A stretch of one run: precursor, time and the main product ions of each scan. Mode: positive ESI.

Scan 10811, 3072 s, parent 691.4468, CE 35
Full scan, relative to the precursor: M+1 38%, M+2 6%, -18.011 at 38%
> 25 %: 529.384,655.360,673.357
5–25 %: 267.268,369.286,387.305,527.422,547.379,571.556,637.292
≤ 5 %: 269.215,335.221,339.136

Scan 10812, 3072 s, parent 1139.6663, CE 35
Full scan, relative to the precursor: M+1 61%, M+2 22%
> 25 %: 1081.607,1121.600
5–25 %: 1082.553
≤ 5 %: 1010.587

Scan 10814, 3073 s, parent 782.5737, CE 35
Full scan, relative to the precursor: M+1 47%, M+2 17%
> 25 %: 500.651,502.430,503.496,520.387,553.918
5–25 %: 250.177,251.109,428.952,489.174,501.454,504.478,515.708,522.385,543.473,584.630,586.324,599.456,608.895,655.799,697.717,710.776,735.891,763.741,766.165
≤ 5 %: 404.282,582.956

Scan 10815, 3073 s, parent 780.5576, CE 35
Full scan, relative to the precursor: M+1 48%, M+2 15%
> 25 %: 500.356,502.287,518.115,520.349
5–25 %: 357.233,372.245,374.460,445.120,487.279,501.455,503.571,522.836,597.738,639.853,655.198,671.825,677.353,706.483,719.973,721.434,722.515,733.497,744.223,758.708,761.390,763.560,764.337
≤ 5 %: 260.120,279.822,353.159

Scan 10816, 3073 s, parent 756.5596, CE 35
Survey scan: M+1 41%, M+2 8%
> 25 %: 496.596,500.238,615.618,731.207,732.064
5–25 %: 251.003,369.233,378.387,430.483,501.069,502.182,503.027,504.320,512.800,513.624,518.380,530.375,534.071,557.102,573.672,602.840,628.408,640.140,656.888,668.881,696.503,697.721,726.826,729.655,737.550,738.246,740.324
≤ 5 %: 395.118,400.290,509.453

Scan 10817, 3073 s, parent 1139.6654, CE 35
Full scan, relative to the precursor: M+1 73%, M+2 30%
> 25 %: 1081.565,1121.610
5–25 %: 1010.499,1082.632

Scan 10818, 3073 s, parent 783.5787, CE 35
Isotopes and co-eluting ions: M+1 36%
> 25 %: 502.592,520.381,747.419,765.540
5–25 %: 349.169,353.919,382.274,501.534,503.437,514.487,518.651,598.977,599.697,642.270,658.713,664.873,671.590,699.504,732.457
≤ 5 %: 496.375,767.099

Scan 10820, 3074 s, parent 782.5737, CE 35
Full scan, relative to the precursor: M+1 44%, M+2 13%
> 25 %: 502.489,519.723
5–25 %: 374.136,404.207,412.329,422.143,432.880,439.776,444.422,500.351,504.518,512.307,520.651,522.363,620.606,744.456,746.486,751.340,754.876,763.822
≤ 5 %: 501.554,531.810,764.956

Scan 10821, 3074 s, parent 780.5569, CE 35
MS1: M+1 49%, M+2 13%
> 25 %: 458.473,500.277,502.444,520.209,671.475,720.377,744.549
5–25 %: 269.067,282.136,283.184,419.196,501.373,504.258,505.941,518.520,572.076,574.878,596.062,597.780,650.438,698.131,719.566,721.136,734.539,763.610

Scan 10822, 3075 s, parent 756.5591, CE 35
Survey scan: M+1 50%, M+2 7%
> 25 %: 477.862,478.565,496.350,500.268,502.445,731.575,739.770
5–25 %: 261.155,269.978,323.322,374.912,410.686,423.462,432.259,453.090,474.466,490.970,498.976,501.209,510.824,518.826,557.401,569.551,573.312,583.121,594.470,664.180,697.461,713.009,723.252,733.133
≤ 5 %: 391.379,471.459,480.361,677.003,727.865

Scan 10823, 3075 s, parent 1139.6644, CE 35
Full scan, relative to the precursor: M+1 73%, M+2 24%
> 25 %: 1081.623,1121.635
5–25 %: 1082.612

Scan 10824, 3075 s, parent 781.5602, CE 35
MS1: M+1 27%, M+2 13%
> 25 %: 500.341,501.297,502.334,518.299,520.299,521.432,529.153,597.589,721.357
5–25 %: 319.146,320.183,334.215,339.288,470.812,503.566,505.043,506.062,513.782,532.810,552.355,559.135,572.621,598.637,631.547,666.919,682.488,709.963,711.227,744.577,748.507,763.760,764.629
≤ 5 %: 267.137,296.168,519.246,595.350

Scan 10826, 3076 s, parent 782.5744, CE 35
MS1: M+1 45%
> 25 %: 502.384,503.262,520.403
5–25 %: 373.993,501.537,508.620,521.322,553.889,566.606,620.297,721.282,722.686,731.347
≤ 5 %: 394.049,561.477

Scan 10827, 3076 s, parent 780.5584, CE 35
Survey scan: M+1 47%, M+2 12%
> 25 %: 500.260,502.485,505.035,518.455,520.382,533.538,720.458
5–25 %: 281.154,281.871,340.993,343.024,372.959,391.731,430.701,487.039,501.583,505.966,540.596,553.326,582.226,583.407,596.868,597.815,625.588,640.323,664.550,697.473,699.233,721.837,734.475,744.097,744.823,747.028,762.359,764.044,765.747

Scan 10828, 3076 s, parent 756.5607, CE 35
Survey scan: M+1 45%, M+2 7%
> 25 %: 478.430,496.365,500.362,501.763,654.638,731.236,738.450
5–25 %: 269.292,270.155,293.190,317.320,321.185,336.208,337.258,374.680,376.704,395.455,397.074,431.408,432.169,457.240,468.477,502.585,520.485,529.590,545.648,548.447,571.901,587.566,615.337,628.303,651.599,662.714,671.462,725.416,746.894

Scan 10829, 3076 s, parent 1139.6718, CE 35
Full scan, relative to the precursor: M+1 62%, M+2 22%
> 25 %: 1081.593,1121.585
5–25 %: 1082.563
≤ 5 %: 1010.635

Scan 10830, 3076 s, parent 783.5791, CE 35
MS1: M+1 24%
> 25 %: 502.375,520.425,521.306
5–25 %: 462.184,500.552,503.313,504.408,522.141,548.415,559.307,563.322,599.487,614.718,692.191,723.382,747.449,751.643,755.467,764.819,765.553,766.305
≤ 5 %: 235.189,475.307,505.698,641.631,709.597

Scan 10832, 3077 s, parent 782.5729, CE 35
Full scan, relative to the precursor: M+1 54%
> 25 %: 502.198,520.379,712.203,739.383
5–25 %: 394.063,406.022,406.829,499.900,503.658,504.364,507.043,521.440,541.645,553.636,555.468,572.581,600.025,641.844,649.432,736.192,763.077,764.545
≤ 5 %: 339.125,529.837

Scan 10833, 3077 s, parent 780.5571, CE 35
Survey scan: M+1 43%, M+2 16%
> 25 %: 500.379,502.452,518.287,520.344,720.611,722.429,744.499
5–25 %: 250.187,266.083,302.096,377.063,431.055,434.304,488.379,504.853,507.765,539.669,550.136,555.447,592.783,596.372,597.805,640.432,721.275
≤ 5 %: 266.945,747.076

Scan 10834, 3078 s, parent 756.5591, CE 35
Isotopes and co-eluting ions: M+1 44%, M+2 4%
> 25 %: 431.311,478.379,496.272,500.394,502.181,573.487,615.250,732.487,737.363,738.533
5–25 %: 296.274,441.456,443.312,476.800,517.579,530.666,531.323,555.387,582.218,588.812,674.840,694.943,696.592,698.658,726.381,729.221,731.451
≤ 5 %: 572.794

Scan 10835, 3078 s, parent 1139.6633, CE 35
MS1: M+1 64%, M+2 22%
> 25 %: 1081.554,1121.585
5–25 %: 1082.670

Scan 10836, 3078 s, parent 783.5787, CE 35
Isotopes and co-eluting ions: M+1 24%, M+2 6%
> 25 %: 502.356,503.078,520.394,521.352
5–25 %: 305.047,339.038,399.149,408.054,441.804,443.276,450.152,454.966,487.443,504.485,519.158,553.281,597.413,599.257,639.238,642.476,683.835,698.548,723.626,747.273,761.245,765.303,766.180
≤ 5 %: 370.453,432.148,598.131,671.137,732.031

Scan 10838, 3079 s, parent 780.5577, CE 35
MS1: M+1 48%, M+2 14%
> 25 %: 267.155,268.230,281.011,391.886,408.927,499.607,500.294,502.463,503.380,518.228,520.088,530.706,596.505,597.316,632.247,661.432,719.644,721.295,748.351,761.430,763.606
5–25 %: 284.140,307.207,334.300,341.317,343.017,373.009,460.309,480.366,501.210,521.817,582.338,594.706,618.379,743.859,744.581

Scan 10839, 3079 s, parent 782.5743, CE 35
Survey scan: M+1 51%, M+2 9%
> 25 %: 502.482,520.395,554.159,599.791,742.534
5–25 %: 318.293,345.317,349.302,433.063,442.379,448.333,464.337,500.462,501.464,503.340,521.578,550.651,559.059,578.908,609.381,655.353,663.621,724.650,741.283
≤ 5 %: 434.365,623.375,721.921

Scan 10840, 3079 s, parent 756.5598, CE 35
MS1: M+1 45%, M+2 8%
> 25 %: 478.403,482.235,496.366,499.350,500.273,501.952,570.637,573.625,616.115,730.974,731.582,739.513
5–25 %: 274.320,310.932,367.146,430.676,479.440,497.133,502.683,529.504,530.390,531.473,537.365,541.390,603.923,658.713,667.838,697.062,700.411,712.260,715.483,725.746,732.416,737.460,738.389,740.412

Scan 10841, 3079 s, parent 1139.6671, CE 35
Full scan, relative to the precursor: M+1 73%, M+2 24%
> 25 %: 1081.636,1121.651
5–25 %: 1082.687

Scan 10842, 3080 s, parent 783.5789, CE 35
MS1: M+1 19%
> 25 %: 380.442,502.309,503.416,504.420,520.314
5–25 %: 261.233,285.321,337.286,339.331,447.353,455.897,476.938,481.165,488.531,509.191,519.152,550.630,560.329,600.719,614.882,642.394,655.261,747.403,765.208,767.032
≤ 5 %: 469.111,505.422,521.370,538.190

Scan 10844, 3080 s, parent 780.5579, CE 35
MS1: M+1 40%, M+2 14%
> 25 %: 500.419,502.296,518.401,520.417,561.652,720.079,761.776,762.663
5–25 %: 283.071,358.348,442.870,446.865,503.512,505.789,519.016,551.294,597.336,605.754,613.878,681.572,721.406,739.434,743.967,744.861,754.589,758.302,763.330,766.968
≤ 5 %: 267.337,382.898,567.273,676.302,733.454

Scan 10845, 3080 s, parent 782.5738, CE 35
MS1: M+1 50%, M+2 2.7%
> 25 %: 501.406,502.410,505.262
5–25 %: 283.306,317.238,369.438,375.040,382.329,476.266,503.129,509.346,518.391,520.345,522.440,544.290,553.829,580.784,598.432,602.812,641.288,642.231,643.479,696.467,722.338,739.929,759.250,764.960
≤ 5 %: 521.575,547.580

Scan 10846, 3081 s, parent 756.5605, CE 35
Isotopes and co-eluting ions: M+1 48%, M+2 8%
> 25 %: 496.228,500.400,731.492
5–25 %: 315.259,321.127,335.226,356.388,405.732,418.952,433.018,501.222,513.029,515.204,517.984,569.870,573.317,614.390,615.186,616.932,644.718,685.053,721.447,730.569,732.159,733.417,734.450,738.921
≤ 5 %: 473.460,502.330

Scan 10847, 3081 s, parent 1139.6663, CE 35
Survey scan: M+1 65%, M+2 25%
> 25 %: 1081.619,1121.603
5–25 %: 1082.660
≤ 5 %: 1010.496

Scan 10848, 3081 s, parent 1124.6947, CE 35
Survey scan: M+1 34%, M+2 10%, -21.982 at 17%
> 25 %: 1065.684,1066.635
5–25 %: 994.612,995.589,1105.682,1106.673
≤ 5 %: 1038.696,1067.677

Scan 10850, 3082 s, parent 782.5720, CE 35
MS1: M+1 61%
> 25 %: 502.321,520.523
5–25 %: 271.709,283.293,359.193,500.346,501.488,503.724,521.815,543.048,569.799,574.657,598.685,599.794,620.001,644.770,669.213,697.755,698.477,722.360,763.825
≤ 5 %: 522.437,545.186,670.066

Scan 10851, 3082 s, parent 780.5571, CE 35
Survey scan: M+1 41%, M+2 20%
> 25 %: 367.264,500.416,502.316,520.493,555.708,671.860,720.391,721.357,744.691,763.059
5–25 %: 280.981,281.993,305.227,317.207,434.357,441.307,444.521,491.560,515.266,519.602,554.387,572.270,609.081,617.208,622.681,640.838,680.491,685.142,696.938,731.197,732.307,733.213,736.593,757.507,761.590,762.357

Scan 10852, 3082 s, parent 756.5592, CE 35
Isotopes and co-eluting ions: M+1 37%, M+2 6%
> 25 %: 478.362,496.521,500.221,502.408,529.316,655.053,723.333,731.236,733.790,738.172
5–25 %: 370.310,419.468,432.693,504.966,507.548,511.248,544.505,555.561,560.293,615.792,714.659,720.466,724.748,734.549,738.849,739.652
≤ 5 %: 592.798

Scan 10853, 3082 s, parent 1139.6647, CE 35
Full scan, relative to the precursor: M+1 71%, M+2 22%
> 25 %: 1081.583,1121.618
5–25 %: 1082.674

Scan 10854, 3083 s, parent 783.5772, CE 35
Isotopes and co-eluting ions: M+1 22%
> 25 %: 502.450,503.314,520.198
5–25 %: 332.144,359.013,379.464,406.252,411.172,429.084,446.354,470.476,496.311,504.148,517.967,522.535,524.310,544.641,599.906,600.560,609.477,625.744,723.439,725.946,728.931,747.128,761.070,763.545,765.497,766.165
≤ 5 %: 443.443,585.469

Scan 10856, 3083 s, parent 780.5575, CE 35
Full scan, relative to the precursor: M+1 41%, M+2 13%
> 25 %: 283.158,353.236,500.381,502.400,504.812,506.840,597.426,604.188,639.801,720.384,721.162
5–25 %: 282.044,334.224,341.420,343.982,356.132,446.949,463.113,518.701,520.331,522.038,551.749,572.646,594.265,596.443,601.745,638.474,734.277,738.895,743.894,744.917,763.177
≤ 5 %: 615.119

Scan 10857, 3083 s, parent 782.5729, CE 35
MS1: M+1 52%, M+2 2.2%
> 25 %: 502.322
5–25 %: 232.850,285.942,326.850,401.239,456.266,460.452,476.315,500.473,501.373,503.507,506.585,520.294,528.404,559.158,571.487,599.345,620.608,634.450,667.768,689.902,707.717,735.402,765.514
≤ 5 %: 516.250,519.320,695.403,722.652,764.703

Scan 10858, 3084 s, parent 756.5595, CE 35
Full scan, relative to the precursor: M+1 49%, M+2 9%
> 25 %: 478.502,496.283,500.493,502.324,503.316,710.635,731.516,738.477,739.607
5–25 %: 302.175,457.782,471.146,476.341,528.419,571.377,573.507,576.578,590.197,602.584,614.696,616.273,627.887,670.545,693.823,695.203,733.520,741.562
≤ 5 %: 335.172,422.072,518.404,549.620,599.407,697.090,699.072

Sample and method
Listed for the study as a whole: Allium tuberosum, Allium fistulosum x Allium tuberosum, Allium fistulosum, blank sample
Instrument: LTQ-FT (Thermo Fisher Scientific)
Sample: organism: Allium fistulosum x Allium tuberosum; cultivar: Nakamidori; tissue: leaf
Study: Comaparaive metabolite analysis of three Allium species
